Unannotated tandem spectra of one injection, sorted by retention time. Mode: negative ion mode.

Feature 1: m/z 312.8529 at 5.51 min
peak	m/z	relative abundance
1	126.9046	1000
2	271.0522	198
3	199.0309	41
4	227.0617	37
5	184.0161	36
6	229.0410	28
7	183.0123	27
8	173.9991	26
9	272.0550	23

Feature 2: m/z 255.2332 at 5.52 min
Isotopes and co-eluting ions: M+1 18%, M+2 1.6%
peak	m/z	relative abundance
1	255.2331	1000
2	211.2064	219
3	100.9331	108
4	178.9957	96
5	99.9253	93
6	200.8609	76
7	149.9579	58
8	155.1436	57
9	113.9477	55
10	159.0830	53
11	123.0784	52
12	137.0253	51
13	124.0380	51
14	83.0506	49
15	207.9883	49
16	140.9634	47
17	193.1604	43
18	85.0456	43
19	180.1445	42
20	225.0372	41
21	187.0249	41
22	178.0275	39
23	139.0024	37
24	129.1193	32
25	135.9223	31
26	97.9310	31
27	222.9291	30
28	187.0032	29

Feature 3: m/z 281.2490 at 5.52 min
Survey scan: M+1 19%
peak	m/z	relative abundance
1	281.2486	1000
2	126.9043	434
3	238.0526	155
4	116.9282	155
5	117.9273	83
6	142.9251	71
7	151.0481	65
8	178.9143	63
9	148.9569	62
10	124.0014	57
11	155.1051	56
12	143.9275	55
13	136.9658	50
14	125.0967	47
15	163.0796	45
16	212.2036	41
17	241.0253	40
18	178.0483	40
19	178.9962	39
20	115.0264	34
21	155.8798	34
22	166.0375	33
23	137.0270	33
24	265.2406	32
25	225.9553	30
26	165.1905	28
27	223.0269	27
28	136.0420	27

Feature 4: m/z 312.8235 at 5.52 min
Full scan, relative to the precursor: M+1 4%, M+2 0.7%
peak	m/z	relative abundance
1	126.9047	1000
2	271.0520	217
3	227.0620	62
4	199.0307	47
5	185.0113	34
6	184.0148	34
7	229.0415	31
8	272.0551	25
9	173.9976	24
10	183.0130	23

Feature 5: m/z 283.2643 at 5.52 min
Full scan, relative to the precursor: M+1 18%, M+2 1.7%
peak	m/z	relative abundance
1	283.2654	1000
2	126.9048	544
3	116.9286	64
4	227.1994	50
5	80.9664	49
6	173.0126	37
7	216.9987	36
8	225.0054	36
9	205.9539	32
10	150.0554	32
11	169.1204	31
12	119.0471	31
13	213.0682	31
14	127.1303	30
15	101.0218	29
16	184.9429	26
17	195.1100	23
18	223.1341	22
19	154.9512	21
20	206.0971	21
21	181.9050	20
22	158.8536	20
23	165.1019	18
24	156.8931	18
25	82.9140	17
26	227.8652	17
27	200.1873	16
28	226.1321	15

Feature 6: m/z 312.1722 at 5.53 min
peak	m/z	relative abundance
1	126.9046	1000
2	183.0118	238
3	271.0517	148
4	312.1726	105
5	227.0613	55
6	184.0169	46
7	272.0542	26
8	199.0305	24
9	185.0087	22
10	229.0423	20

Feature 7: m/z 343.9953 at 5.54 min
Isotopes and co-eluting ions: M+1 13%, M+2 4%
peak	m/z	relative abundance
1	256.0162	1000
2	283.2665	903
3	212.0251	790
4	200.9729	596
5	227.9858	596
6	183.9939	333
7	300.0046	299
8	141.9574	274
9	226.9769	272
10	185.9519	197
11	168.9850	141
12	184.9415	139
13	272.1041	122
14	255.2369	120
15	172.9780	117
16	101.0250	112
17	195.1380	97
18	96.9695	96
19	217.0149	96
20	201.9738	93
21	213.9775	92
22	169.9907	91
23	161.8978	90
24	170.9937	87
25	191.0174	87
26	256.2345	87
27	134.0507	86
28	127.9428	84

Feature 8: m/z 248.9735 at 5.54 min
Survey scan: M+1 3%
peak	m/z	relative abundance
1	248.9733	1000
2	101.9334	54
3	162.0218	48
4	132.0474	39
5	209.1554	35
6	181.1381	32
7	152.0465	32
8	160.0911	30
9	219.1680	29
10	95.0485	25
11	161.9840	25
12	162.7963	24
13	93.0329	22
14	122.0214	20
15	111.8627	18
16	131.9366	16
17	209.1048	16
18	118.8367	15
19	72.8878	14
20	247.3095	14
21	188.0745	14
22	170.0141	13
23	213.0694	13
24	154.9814	12
25	216.9019	10
26	117.1139	10

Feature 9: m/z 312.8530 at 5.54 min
peak	m/z	relative abundance
1	126.9045	1000
2	271.0520	197
3	199.0301	73
4	227.0611	56
5	184.0151	47
6	183.0116	43
7	229.0408	38
8	185.0105	22
9	272.0548	21
10	173.9983	21
11	172.0197	21

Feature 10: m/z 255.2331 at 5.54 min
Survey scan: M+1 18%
peak	m/z	relative abundance
1	255.2329	1000
2	211.2074	192
3	99.9253	121
4	125.0255	64
5	152.0319	64
6	166.9849	62
7	134.0253	53
8	199.0782	47
9	228.0781	47
10	178.9128	45
11	177.9056	43
12	199.8541	43
13	212.1680	39
14	79.9369	37
15	136.9483	33
16	182.9452	33
17	250.8179	31
18	114.1539	28
19	153.8560	28
20	151.9539	25
21	109.0646	25
22	173.0403	25
23	171.9784	22
24	208.8553	20
25	178.7942	18
26	131.9271	18

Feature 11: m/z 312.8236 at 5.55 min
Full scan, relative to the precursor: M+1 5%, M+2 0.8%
peak	m/z	relative abundance
1	126.9045	1000
2	271.0519	204
3	227.0620	57
4	184.0144	47
5	199.0292	39
6	183.0120	38
7	229.0400	36
8	255.2331	23
9	185.0099	22

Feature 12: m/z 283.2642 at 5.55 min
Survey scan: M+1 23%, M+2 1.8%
peak	m/z	relative abundance
1	283.2640	1000
2	126.9050	505
3	116.9271	60
4	131.0245	58
5	265.2525	40
6	227.1997	39
7	118.9272	39
8	177.0647	37
9	269.0478	34
10	222.1860	33
11	132.1218	29
12	199.0771	28
13	169.0779	25
14	83.0525	24
15	219.2190	23
16	107.8964	23
17	280.8460	18
18	164.0174	15
19	224.0280	15
20	80.1138	15
21	203.8761	13
22	114.0406	13
23	89.0198	13
24	150.0433	13

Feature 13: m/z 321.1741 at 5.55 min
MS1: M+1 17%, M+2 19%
peak	m/z	relative abundance
1	80.9653	1000
2	200.2042	432
3	79.9561	373
4	219.1055	370
5	99.0445	348
6	114.9347	325
7	81.0453	304
8	116.9282	301
9	294.2423	296
10	187.0510	290
11	319.3009	290
12	130.0501	286
13	171.0043	260
14	241.0240	247
15	223.1684	244
16	134.0679	242
17	96.9595	240
18	183.0119	239
19	146.0617	229
20	134.9746	228
21	273.9549	225
22	146.0262	222
23	191.0301	217
24	261.1846	216
25	142.9248	214
26	188.0027	210
27	243.1194	210
28	148.0420	182

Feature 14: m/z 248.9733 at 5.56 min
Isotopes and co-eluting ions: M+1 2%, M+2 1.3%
peak	m/z	relative abundance
1	248.9736	1000
2	126.9045	65
3	106.0071	50
4	100.9345	45
5	197.9182	44
6	147.0624	44
7	123.0602	40
8	178.9117	39
9	166.0687	39
10	171.9018	38
11	166.0179	38
12	150.0342	37
13	165.0538	35
14	96.9619	33
15	190.9953	32
16	236.1716	28
17	118.9199	23
18	100.9823	20
19	81.8838	19
20	219.0872	19
21	226.2084	18
22	233.8483	17
23	116.9236	17
24	232.2792	16
25	110.9019	16
26	246.2540	15
27	110.8440	14
28	164.8196	13

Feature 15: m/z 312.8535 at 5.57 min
peak	m/z	relative abundance
1	126.9046	1000
2	271.0514	183
3	199.0302	54
4	227.0625	43
5	184.0161	40
6	183.0109	39
7	272.0560	26
8	185.0078	24

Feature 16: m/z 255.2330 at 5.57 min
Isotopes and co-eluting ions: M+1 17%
peak	m/z	relative abundance
1	255.2326	1000
2	99.9257	160
3	211.2058	88
4	199.1694	69
5	97.0291	59
6	122.9742	59
7	189.0919	52
8	100.9362	51
9	156.8928	47
10	198.0036	41
11	91.1111	34
12	166.8865	34
13	154.9622	32
14	187.8671	28
15	236.0755	26
16	226.8499	23
17	222.9351	22
18	158.1771	21
19	160.8877	21
20	185.1322	19
21	99.8710	18
22	151.0980	18
23	177.2294	17
24	215.9771	17
25	83.8830	16
26	115.8817	16

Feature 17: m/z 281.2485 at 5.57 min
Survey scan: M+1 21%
peak	m/z	relative abundance
1	281.2493	1000
2	126.9048	507
3	116.9276	94
4	142.8904	61
5	147.0705	57
6	85.0671	52
7	183.1753	52
8	208.0984	50
9	238.0538	50
10	160.8980	47
11	225.1846	42
12	249.0612	40
13	203.9143	40
14	213.2085	38
15	173.0202	38
16	237.0579	37
17	237.9925	37
18	95.0490	37
19	139.9985	36
20	183.8164	29
21	232.2470	27
22	239.0013	26
23	203.0865	23
24	204.7677	23
25	180.1734	21
26	125.0647	19
27	218.0099	19
28	108.0755	18

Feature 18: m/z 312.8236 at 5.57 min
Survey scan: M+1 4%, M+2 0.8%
peak	m/z	relative abundance
1	126.9046	1000
2	271.0518	173
3	184.0154	73
4	199.0302	47
5	227.0628	46
6	183.0115	35
7	185.0072	32
8	229.0405	21
9	173.9985	20

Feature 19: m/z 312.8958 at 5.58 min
peak	m/z	relative abundance
1	126.9047	1000
2	271.0518	208
3	184.0148	72
4	227.0611	52
5	199.0300	42
6	183.0119	42
7	185.0096	34
8	173.9985	30
9	229.0413	24

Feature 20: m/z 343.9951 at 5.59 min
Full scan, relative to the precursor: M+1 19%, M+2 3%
peak	m/z	relative abundance
1	212.0262	1000
2	227.9835	437
3	256.0163	414
4	283.2641	272
5	226.9758	246
6	168.9723	215
7	343.9935	198
8	184.9402	188
9	200.9711	139
10	300.0049	128
11	183.9924	115
12	78.9577	110
13	141.9586	109
14	228.9889	108
15	185.9496	89
16	142.9650	86
17	258.0186	86
18	172.0059	84
19	257.0023	82
20	170.9976	74
21	301.2213	71
22	199.9901	70
23	284.2603	66
24	136.0306	64
25	326.0919	64
26	144.0451	62
27	143.0358	61
28	110.0241	59

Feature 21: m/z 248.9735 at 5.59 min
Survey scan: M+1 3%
peak	m/z	relative abundance
1	248.9727	1000
2	100.9322	64
3	162.0207	60
4	160.0902	59
5	124.0353	57
6	126.9042	52
7	102.0042	49
8	235.0115	43
9	234.9302	39
10	150.0253	39
11	206.8568	35
12	135.1267	33
13	118.0270	31
14	136.9632	29
15	234.2882	28
16	79.9563	28
17	187.9421	27
18	155.0682	24
19	121.0304	24
20	126.9603	24
21	222.0910	23
22	108.0498	23
23	234.0555	23
24	99.9254	23
25	150.9486	23
26	227.0685	22
27	220.1357	21
28	197.9924	20

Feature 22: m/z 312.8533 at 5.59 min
peak	m/z	relative abundance
1	126.9045	1000
2	271.0513	170
3	184.0153	64
4	227.0614	46
5	185.0103	38
6	199.0305	33
7	183.0119	29
8	229.0423	20

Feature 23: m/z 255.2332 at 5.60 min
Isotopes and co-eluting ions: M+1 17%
peak	m/z	relative abundance
1	255.2334	1000
2	99.9258	150
3	123.0435	107
4	172.0851	78
5	200.8590	73
6	78.9592	72
7	97.9312	70
8	136.9512	67
9	180.0189	65
10	193.0108	58
11	113.0613	56
12	199.1772	53
13	133.0676	51
14	174.9694	44
15	116.9288	43
16	211.2058	42
17	224.0603	38
18	170.9659	34
19	101.9810	32
20	239.1997	28
21	211.1700	22
22	91.0595	19
23	193.8397	19
24	102.0466	18
25	152.1021	17

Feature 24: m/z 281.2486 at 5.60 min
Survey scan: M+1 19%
peak	m/z	relative abundance
1	281.2478	1000
2	126.9039	480
3	116.9281	201
4	127.1157	76
5	96.9584	74
6	254.1040	57
7	214.0634	55
8	168.9758	54
9	211.0148	54
10	154.0711	53
11	237.9914	53
12	100.9532	51
13	223.1478	47
14	151.0389	42
15	201.0399	40
16	210.0343	35
17	242.9138	35
18	145.0126	32
19	255.0754	27
20	256.2403	26
21	122.1078	26
22	150.9058	26
23	160.9177	26
24	261.8498	22
25	102.9817	20
26	94.9580	20
27	89.9767	19
28	274.2814	19

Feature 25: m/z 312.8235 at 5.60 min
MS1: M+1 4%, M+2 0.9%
peak	m/z	relative abundance
1	126.9046	1000
2	271.0515	179
3	184.0161	65
4	227.0617	46
5	183.0122	45
6	199.0303	39
7	185.0092	32

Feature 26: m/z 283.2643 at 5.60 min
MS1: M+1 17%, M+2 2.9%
peak	m/z	relative abundance
1	283.2640	1000
2	126.9053	406
3	142.9661	70
4	116.9278	58
5	135.0050	40
6	238.0524	39
7	212.1998	35
8	238.8473	35
9	78.9575	32
10	164.9841	29
11	100.9284	27
12	176.0468	24
13	84.9312	22
14	214.0450	21
15	199.9511	18
16	130.0295	17
17	174.9217	16
18	269.1788	14
19	83.0610	14
20	174.0768	14
21	226.2878	14
22	113.0486	14
23	176.0180	14
24	198.9120	13
25	212.8519	12
26	192.1467	12
27	230.7930	11
28	276.1846	11

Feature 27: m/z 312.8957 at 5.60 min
peak	m/z	relative abundance
1	126.9046	1000
2	271.0515	169
3	184.0149	48
4	199.0307	37
5	183.0121	37
6	227.0625	37
7	185.0103	27
8	172.0189	24
9	272.0537	23
10	229.0411	23
11	173.9980	20

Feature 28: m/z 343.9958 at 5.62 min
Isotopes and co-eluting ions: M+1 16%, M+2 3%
peak	m/z	relative abundance
1	212.0246	1000
2	283.2643	993
3	256.0151	878
4	227.9873	396
5	200.9736	348
6	300.0062	314
7	184.9424	308
8	156.9836	290
9	226.9764	289
10	183.9945	215
11	257.0215	206
12	285.2694	204
13	343.9983	200
14	185.9539	171
15	228.9795	150
16	107.9427	137
17	213.0260	136
18	180.9945	127
19	139.1096	123
20	127.0528	121
21	214.0299	119
22	287.0338	113
23	217.0380	106
24	98.9397	91
25	183.9545	90
26	212.0760	88
27	170.0238	87
28	328.9913	86

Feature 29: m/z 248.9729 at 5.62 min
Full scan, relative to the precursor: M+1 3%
peak	m/z	relative abundance
1	248.9725	1000
2	145.0657	58
3	118.9485	54
4	162.0162	47
5	219.1736	47
6	183.9997	46
7	224.0322	45
8	106.0412	42
9	235.1713	42
10	123.0565	42
11	217.1575	41
12	123.0307	40
13	200.8516	36
14	133.1035	35
15	216.8997	34
16	99.9540	31
17	187.0044	30
18	77.0379	30
19	162.9182	30
20	122.0270	28
21	134.0497	26
22	159.0300	26
23	146.0604	24
24	176.8889	24
25	197.8199	19
26	225.9669	19
27	234.7604	18
28	162.8749	17

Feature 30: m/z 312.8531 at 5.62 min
peak	m/z	relative abundance
1	126.9046	1000
2	271.0513	207
3	227.0612	68
4	184.0158	59
5	183.0114	54
6	185.0099	46
7	199.0303	39
8	229.0413	33

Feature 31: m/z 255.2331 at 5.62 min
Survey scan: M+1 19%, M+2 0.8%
peak	m/z	relative abundance
1	255.2336	1000
2	99.9262	303
3	81.9522	68
4	136.9468	53
5	183.0443	52
6	196.0261	50
7	126.9044	49
8	97.9304	48
9	118.0303	46
10	207.1785	46
11	233.1895	46
12	200.8598	43
13	83.0503	41
14	193.0395	41
15	178.9978	38
16	190.8875	35
17	92.0250	34
18	111.0428	34
19	211.8713	26
20	211.0345	25
21	149.9359	23
22	126.9444	20
23	250.0082	20
24	212.9096	19
25	170.8132	18
26	203.8792	18
27	119.0494	17
28	154.9426	17

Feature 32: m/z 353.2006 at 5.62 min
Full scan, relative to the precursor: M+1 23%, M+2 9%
peak	m/z	relative abundance
1	353.2014	1000
2	96.9593	361
3	309.3169	323
4	310.3211	144
5	122.9743	63
6	263.0005	62
7	163.1122	54
8	271.1137	48
9	307.3020	45
10	266.9980	41
11	268.0603	35
12	219.0087	33
13	218.0320	33
14	79.9563	33
15	214.8965	32
16	238.8491	31
17	256.9230	30
18	325.6669	30
19	183.1727	30
20	207.0325	30
21	293.2913	30
22	98.9574	29
23	94.9807	27
24	128.0469	27
25	100.9320	27
26	205.0253	25
27	95.9762	25
28	311.1695	24

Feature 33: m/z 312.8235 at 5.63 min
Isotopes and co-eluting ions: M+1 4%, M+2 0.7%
peak	m/z	relative abundance
1	126.9046	1000
2	271.0516	218
3	184.0155	56
4	227.0613	54
5	199.0300	48
6	183.0123	37
7	185.0075	29
8	229.0412	29
9	173.9983	25

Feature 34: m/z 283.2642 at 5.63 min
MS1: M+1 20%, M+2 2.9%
peak	m/z	relative abundance
1	283.2639	1000
2	126.9054	548
3	224.8598	69
4	215.0443	60
5	157.1245	48
6	240.0569	48
7	122.0305	48
8	158.0400	47
9	253.1328	42
10	124.0520	42
11	183.0114	39
12	197.1587	36
13	241.0671	36
14	134.0579	36
15	157.9615	33
16	180.9581	30
17	173.9606	27
18	134.0255	25
19	155.0857	25
20	73.9011	22
21	187.0223	21
22	170.8472	20
23	210.8893	19
24	170.8160	17
25	95.8754	16
26	186.8341	14
27	237.7603	14

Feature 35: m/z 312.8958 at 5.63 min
peak	m/z	relative abundance
1	126.9047	1000
2	271.0524	144
3	227.0621	42
4	184.0160	41
5	199.0312	38
6	183.0111	36
7	185.0106	34
8	229.0410	24

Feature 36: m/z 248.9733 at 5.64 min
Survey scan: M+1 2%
peak	m/z	relative abundance
1	248.9732	1000
2	159.8931	60
3	82.0285	59
4	219.1761	43
5	176.8950	36
6	164.0330	35
7	207.1744	35
8	148.0417	33
9	186.8546	31
10	223.1676	30
11	188.8880	26
12	204.1101	26
13	164.0101	23
14	190.0541	22
15	203.9300	21
16	166.8422	20
17	219.1049	20
18	154.1634	18
19	177.0323	18
20	179.8030	16
21	217.9711	15
22	169.1187	14
23	133.8376	14
24	233.2511	14
25	98.0236	14
26	125.0838	14
27	191.8860	14
28	108.0703	13

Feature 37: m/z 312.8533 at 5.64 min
peak	m/z	relative abundance
1	126.9046	1000
2	271.0516	201
3	199.0296	58
4	184.0163	57
5	229.0410	39
6	227.0614	36
7	185.0136	35
8	183.0121	34
9	255.2358	22
10	272.0542	20

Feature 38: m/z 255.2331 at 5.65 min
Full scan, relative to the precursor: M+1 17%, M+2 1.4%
peak	m/z	relative abundance
1	255.2331	1000
2	99.9266	224
3	200.8578	114
4	114.9338	81
5	96.9588	76
6	107.0132	70
7	79.9563	55
8	212.1769	51
9	171.0186	49
10	173.0500	45
11	99.0460	43
12	193.0504	42
13	186.1204	42
14	205.9099	40
15	126.9236	33
16	155.0604	32
17	215.8937	30
18	136.0214	27
19	248.1824	27
20	175.0841	26
21	126.9749	25
22	160.0666	24
23	168.9696	22
24	107.0491	22
25	97.0553	20
26	191.1319	18
27	188.8006	17

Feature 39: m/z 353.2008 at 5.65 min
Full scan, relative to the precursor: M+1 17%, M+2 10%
peak	m/z	relative abundance
1	353.2007	1000
2	309.3177	716
3	96.9598	239
4	307.3024	63
5	307.8000	59
6	268.0628	55
7	183.1761	54
8	278.1175	48
9	97.0908	48
10	155.0804	47
11	280.2245	47
12	237.0427	44
13	321.1736	43
14	257.7897	43
15	191.1093	43
16	309.9640	43
17	311.2133	42
18	274.9890	42
19	265.0005	41
20	273.9228	41
21	221.0484	40
22	196.9624	39
23	183.0126	37
24	197.1183	36
25	102.0576	35
26	262.9971	35
27	163.1132	35
28	265.1645	34

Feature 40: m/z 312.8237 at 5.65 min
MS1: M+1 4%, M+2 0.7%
peak	m/z	relative abundance
1	126.9046	1000
2	271.0516	158
3	227.0612	39
4	184.0154	35
5	183.0124	31
6	199.0308	29
7	185.0118	29

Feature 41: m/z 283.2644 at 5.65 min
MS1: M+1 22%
peak	m/z	relative abundance
1	283.2646	1000
2	126.9036	241
3	116.9279	52
4	187.1310	44
5	101.0630	43
6	206.8695	38
7	223.0277	36
8	227.1949	35
9	240.8631	35
10	97.0405	34
11	80.9680	33
12	211.1731	32
13	145.9761	30
14	268.1341	30
15	237.0887	30
16	168.8908	29
17	237.0355	28
18	110.0908	27
19	108.0457	27
20	145.0294	26
21	193.0956	24
22	207.0311	22
23	220.2261	22
24	278.8582	20
25	80.9516	20
26	193.7937	18
27	167.1229	17
28	239.9333	16

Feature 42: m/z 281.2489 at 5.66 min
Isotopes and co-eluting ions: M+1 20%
peak	m/z	relative abundance
1	281.2499	1000
2	126.9051	400
3	116.9271	122
4	237.9938	81
5	238.0551	75
6	92.0267	69
7	222.9097	60
8	212.2012	59
9	79.0176	58
10	196.0235	56
11	140.0111	49
12	182.8858	47
13	160.0465	46
14	105.0454	45
15	177.0406	44
16	224.9998	42
17	196.0635	41
18	137.0356	40
19	94.1188	36
20	265.2153	33
21	217.0646	31
22	274.0919	29
23	204.0975	27
24	192.9354	26
25	99.1284	23
26	146.0399	23
27	216.8521	21
28	233.0591	20

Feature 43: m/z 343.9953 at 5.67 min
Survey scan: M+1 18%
peak	m/z	relative abundance
1	256.0152	1000
2	300.0055	616
3	212.0239	566
4	184.9420	450
5	227.9830	404
6	200.9720	363
7	226.9755	335
8	185.9505	302
9	284.2702	271
10	199.9925	232
11	168.9827	226
12	285.2650	185
13	198.9696	148
14	126.9092	132
15	170.9740	125
16	183.9953	121
17	185.0563	117
18	213.9938	112
19	116.9288	110
20	186.9908	108
21	97.9315	96
22	156.9825	96
23	255.0036	94
24	343.9970	94
25	106.0421	93
26	208.0210	91
27	318.2187	89
28	136.0432	87

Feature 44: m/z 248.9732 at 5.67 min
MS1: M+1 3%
peak	m/z	relative abundance
1	248.9742	1000
2	219.1735	126
3	217.1606	126
4	165.0166	58
5	117.0875	46
6	177.0502	46
7	149.0200	45
8	172.0047	45
9	162.0196	43
10	234.1096	41
11	220.1837	39
12	147.0555	34
13	179.0526	30
14	160.0867	30
15	167.0125	29
16	92.0265	27
17	174.0086	27
18	209.0975	23
19	142.0516	21
20	215.9204	17
21	178.9288	17
22	184.9477	16
23	122.1522	16
24	127.8674	16
25	242.0822	14
26	123.9824	14
27	220.1065	13
28	133.1550	12

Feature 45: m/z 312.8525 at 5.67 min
peak	m/z	relative abundance
1	126.9046	1000
2	271.0513	277
3	227.0627	64
4	184.0180	56
5	199.0299	50
6	229.0419	29
7	183.0118	28
8	185.0104	26
9	173.9988	26
10	172.0197	26

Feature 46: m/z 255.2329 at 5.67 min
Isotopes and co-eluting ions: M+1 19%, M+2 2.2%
peak	m/z	relative abundance
1	255.2320	1000
2	99.9255	164
3	199.0009	64
4	186.0238	52
5	150.0619	50
6	154.9455	47
7	169.0485	45
8	189.0160	44
9	238.9818	38
10	204.9140	36
11	182.9517	36
12	110.8435	32
13	170.0347	30
14	196.9881	29
15	75.9066	29
16	130.0296	29
17	211.0393	28
18	196.0348	27
19	196.7661	25
20	129.0589	24
21	253.3134	24
22	96.9597	22
23	197.0012	22
24	77.9560	21
25	112.0407	20
26	100.0295	20
27	162.8913	19
28	196.1299	19

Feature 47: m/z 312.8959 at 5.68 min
peak	m/z	relative abundance
1	126.9046	1000
2	271.0521	152
3	227.0615	36
4	199.0299	29
5	184.0176	28
6	229.0417	21
7	183.0127	20

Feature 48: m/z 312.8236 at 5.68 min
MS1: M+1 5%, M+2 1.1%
peak	m/z	relative abundance
1	126.9047	1000
2	271.0522	232
3	199.0302	61
4	227.0620	59
5	229.0413	45
6	184.0163	44
7	185.0078	34
8	172.0185	27
9	183.0122	25
10	272.0547	24

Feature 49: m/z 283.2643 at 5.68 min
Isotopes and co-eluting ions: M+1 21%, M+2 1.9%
peak	m/z	relative abundance
1	283.2650	1000
2	126.9041	261
3	171.1031	42
4	166.8567	36
5	221.1908	36
6	239.0570	31
7	116.9274	30
8	225.0299	29
9	164.0139	26
10	161.8953	26
11	106.0072	24
12	125.0608	24
13	226.9479	23
14	227.1995	23
15	121.0284	23
16	208.1090	22
17	237.9940	21
18	190.0908	20
19	80.0213	20
20	95.0602	20
21	219.0395	19
22	243.0762	18
23	197.0447	18
24	158.0566	18
25	188.0463	17
26	157.0265	16
27	238.9714	16
28	225.0570	16

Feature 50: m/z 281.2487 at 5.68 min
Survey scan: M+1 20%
peak	m/z	relative abundance
1	281.2491	1000
2	126.9045	755
3	116.9270	225
4	239.2377	176
5	238.0558	127
6	124.0787	103
7	236.9543	93
8	101.0051	88
9	160.0436	86
10	162.0188	85
11	160.8966	83
12	169.1561	82
13	182.1653	81
14	194.0416	79
15	222.1924	77
16	150.0232	74
17	146.0274	69
18	111.9332	67
19	135.0433	66
20	178.9083	65
21	211.0041	63
22	79.9579	59
23	266.0900	55
24	169.0460	54
25	160.9706	54
26	264.8670	50
27	161.9610	42
28	191.8613	34

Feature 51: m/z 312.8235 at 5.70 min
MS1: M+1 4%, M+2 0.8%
peak	m/z	relative abundance
1	126.9046	1000
2	271.0521	159
3	227.0612	46
4	199.0301	34
5	229.0408	31
6	184.0184	22
7	183.0118	22
